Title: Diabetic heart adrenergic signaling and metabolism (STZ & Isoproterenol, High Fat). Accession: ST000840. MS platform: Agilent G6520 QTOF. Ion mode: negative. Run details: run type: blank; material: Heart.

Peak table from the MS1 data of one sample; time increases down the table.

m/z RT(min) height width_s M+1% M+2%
345.093 18.35 6.0e2 32 - -
635.356 18.37 8.5e2 58 - -
270.901 18.37 8.3e2 6 - -
459.303 18.37 5.9e2 12 - -
440.872 18.37 5.6e2 7 - -
432.268 18.38 6.7e2 27 - -
176.901 18.38 6.2e2 19 - -
1040.029 18.38 6.0e2 13 - -
306.076 18.38 5.3e2 11 - -
450.305 18.40 7.2e2 7 - -
174.058 18.40 7.2e2 42 - -
352.859 18.40 6.8e2 18 - -
259.926 18.42 7.9e2 5 - -
505.279 18.43 7.7e2 11 - -
365.890 18.43 6.2e2 31 - -
174.956 18.45 1.2e3 18 - -
257.924 18.45 1.1e3 13 - -
504.305 18.45 6.6e2 9 - -
309.100 18.45 6.3e2 14 - -
306.078 18.45 6.3e2 22 - -
197.956 18.45 5.3e2 27 - -
339.035 18.47 6.3e2 42 - -
501.274 18.47 5.8e2 9 - -
138.936 18.47 5.6e2 14 - -
351.014 18.50 1.3e3 13 - -
120.038 18.50 7.9e2 66 - -
316.050 18.50 6.4e2 15 - -
293.892 18.52 1.2e3 76 - -
330.030 18.52 9.7e2 6 - -
463.271 18.55 1.3e3 11 31 -
459.308 18.55 6.3e2 15 - -
530.321 18.55 5.5e2 9 - -
290.907 18.57 9.1e2 85 - -
275.107 18.57 8.5e2 38 - -
263.112 18.57 8.4e2 16 - -
309.105 18.57 8.3e2 13 - -
477.266 18.58 5.3e2 9 - -
260.920 18.60 7.5e2 39 - -
491.272 18.60 6.7e2 12 - -
155.947 18.62 1.1e3 33 - -
